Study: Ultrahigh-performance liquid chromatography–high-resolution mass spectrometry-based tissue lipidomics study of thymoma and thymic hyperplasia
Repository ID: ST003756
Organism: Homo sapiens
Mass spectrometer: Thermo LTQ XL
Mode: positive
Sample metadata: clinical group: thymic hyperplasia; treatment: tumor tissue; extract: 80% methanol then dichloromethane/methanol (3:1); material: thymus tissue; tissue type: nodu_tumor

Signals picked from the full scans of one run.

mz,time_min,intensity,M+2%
479.332,0.94,2.3e4,-
501.344,0.94,2.0e4,-
999.632,0.94,2.0e4,-
706.462,0.94,1.8e4,-
312.325,0.94,9.5e3,-
505.342,0.94,7.5e3,-
322.295,0.94,6.5e3,-
422.346,0.94,6.0e3,-
1032.609,0.94,5.2e3,-
545.873,0.94,4.9e3,-
808.552,0.96,6.7e4,13
397.378,0.96,6.0e4,-
483.342,0.96,5.3e4,-
594.373,0.96,3.1e4,-
896.602,0.96,3.0e4,-
1007.607,0.96,2.9e4,-
528.400,0.96,2.6e4,-
429.403,0.96,1.7e4,-
278.248,0.96,1.4e4,-
378.320,0.96,1.4e4,-
198.663,0.96,7.9e3,-
610.368,0.96,7.4e3,-
371.362,0.96,7.0e3,-
348.289,0.96,6.2e3,-
552.302,0.96,6.0e3,-
534.292,0.96,5.5e3,-
588.421,0.97,5.5e4,-
852.577,0.97,4.4e4,-
572.426,0.97,3.6e4,-
384.346,0.97,2.6e4,-
410.346,0.97,2.4e4,-
439.316,0.97,2.3e4,-
1025.651,0.97,1.3e4,-
614.481,0.97,1.3e4,-
1051.668,0.97,1.2e4,-
983.603,0.97,1.1e4,-
600.285,0.97,1.0e4,-
958.595,0.97,9.8e3,-
314.268,0.97,8.5e3,-
652.416,0.97,8.2e3,-
650.399,0.97,6.6e3,-
353.352,0.97,6.5e3,-
124.086,0.97,5.6e3,-
666.431,0.99,3.6e4,-
480.288,0.99,2.9e4,-
975.636,0.99,2.6e4,-
1001.654,0.99,2.6e4,-
704.447,0.99,2.2e4,-
306.263,0.99,2.1e4,-
526.429,0.99,1.5e4,-
665.447,0.99,1.3e4,-
620.389,0.99,1.3e4,-
570.454,0.99,1.2e4,-
622.405,0.99,1.1e4,-
1059.636,0.99,1.1e4,-
528.370,0.99,1.0e4,-
636.385,0.99,1.0e4,-
395.291,0.99,8.8e3,-
289.237,0.99,8.4e3,-
311.305,0.99,7.0e3,-
480.262,0.99,6.6e3,-
334.294,0.99,5.1e3,-
681.428,0.99,4.4e3,-
1009.622,1.00,3.9e4,-
366.320,1.00,2.9e4,-
496.417,1.00,1.5e4,-
485.357,1.00,1.5e4,-
933.590,1.00,1.3e4,-
339.288,1.00,1.0e4,-
595.377,1.00,1.0e4,-
692.446,1.00,1.0e4,-
481.299,1.00,8.7e3,-
254.248,1.00,7.9e3,-
556.337,1.00,7.4e3,-
198.677,1.00,7.1e3,-
462.293,1.00,5.8e3,-
660.421,1.00,5.7e3,-
718.462,1.00,5.2e3,-
637.402,1.00,5.0e3,-
446.419,1.00,4.9e3,-
194.060,1.00,4.8e3,-
416.213,1.00,3.2e3,-
445.366,1.02,2.7e4,-
427.355,1.02,2.6e4,-
571.394,1.02,2.6e4,-
636.421,1.02,2.4e4,-
550.269,1.02,2.4e4,-
705.507,1.02,1.7e4,-
615.419,1.02,1.1e4,-
328.320,1.02,1.0e4,-
120.078,1.02,9.3e3,-
730.462,1.02,6.3e3,-
794.688,1.02,6.0e3,-
440.320,1.02,5.7e3,-
616.452,1.03,6.2e4,-
312.362,1.03,1.9e4,-
350.304,1.03,1.9e4,-
438.377,1.03,1.7e4,-
322.273,1.03,1.6e4,-
305.247,1.03,1.5e4,-
482.403,1.03,1.3e4,-
364.341,1.03,1.2e4,-
522.273,1.03,6.9e3,-
985.620,1.03,6.9e3,-
484.382,1.03,6.2e3,-
648.422,1.03,3.7e3,-
292.284,1.05,3.1e4,-
452.393,1.05,1.7e4,-
662.436,1.05,8.7e3,-
290.190,1.07,3.2e4,-
322.294,1.07,2.5e4,-
394.351,1.07,1.5e4,-
468.307,1.07,7.4e3,-
581.399,1.07,6.6e3,-
320.315,1.07,6.2e3,-
716.394,1.07,5.5e3,-
760.573,1.07,5.0e3,-
429.367,1.07,4.7e3,-
297.290,1.08,6.9e4,-
350.325,1.08,1.5e4,-
510.353,1.08,1.1e4,-
716.548,1.08,7.0e3,-
103.122,1.08,5.4e3,-
404.256,1.08,4.6e3,-
274.268,1.08,4.4e3,-
778.043,1.08,4.3e3,-
506.847,1.08,4.0e3,-
364.214,1.08,3.8e3,-
325.321,1.10,3.0e4,-
532.337,1.10,2.2e4,-
482.358,1.10,1.8e4,-
502.350,1.10,1.3e4,-
537.373,1.10,1.1e4,-
518.366,1.10,9.0e3,-
733.515,1.10,7.8e3,-
456.288,1.10,7.4e3,-
678.431,1.10,6.2e3,-
307.226,1.10,6.2e3,-
474.320,1.10,6.0e3,-
537.147,1.10,5.9e3,-
457.293,1.10,5.5e3,-
378.356,1.10,4.8e3,-
475.264,1.10,3.7e3,-
442.346,1.10,3.6e3,-
291.252,1.10,3.5e3,-
618.357,1.10,3.5e3,-
292.263,1.10,3.1e3,-
298.346,1.11,4.4e4,-
526.312,1.11,3.5e4,-
408.367,1.11,2.8e4,-
314.341,1.11,2.7e4,-
382.439,1.11,2.6e4,-
676.452,1.11,1.9e4,-
508.374,1.11,1.8e4,-
555.399,1.11,1.7e4,-
515.360,1.11,1.5e4,-
546.397,1.11,1.2e4,-
371.362,1.11,1.2e4,-
824.561,1.11,1.1e4,-
711.502,1.11,8.1e3,-
672.522,1.11,7.5e3,-
496.381,1.11,6.1e3,-
968.661,1.11,6.0e3,-
530.402,1.11,4.8e3,-
848.560,1.11,4.0e3,-
756.030,1.11,3.4e3,-
384.934,1.11,3.3e3,-
694.425,1.11,3.2e3,-
808.567,1.13,6.7e4,8
600.457,1.13,1.8e4,-
438.296,1.13,1.5e4,-
574.407,1.13,1.4e4,-
493.348,1.13,1.1e4,-
689.488,1.13,1.1e4,-
628.496,1.13,1.0e4,-
486.355,1.13,1.0e4,-
458.324,1.13,7.3e3,-
284.331,1.13,6.9e3,-
428.371,1.13,5.4e3,-
706.462,1.13,5.1e3,-
388.392,1.13,4.7e3,-
464.312,1.13,4.5e3,-
494.402,1.13,4.1e3,-
552.408,1.13,3.9e3,-
194.117,1.13,3.9e3,-
300.201,1.13,3.3e3,-
580.343,1.13,3.2e3,-
166.086,1.13,3.2e3,-
399.393,1.15,3.9e4,-
532.397,1.15,3.4e4,-
354.336,1.15,2.4e4,-
504.366,1.15,1.6e4,-
924.634,1.15,1.5e4,-
667.476,1.15,1.3e4,-
469.329,1.15,6.3e3,-
580.438,1.15,5.5e3,-
676.414,1.15,4.6e3,-
612.502,1.15,4.0e3,-
429.329,1.15,3.6e3,-
343.331,1.15,3.3e3,-
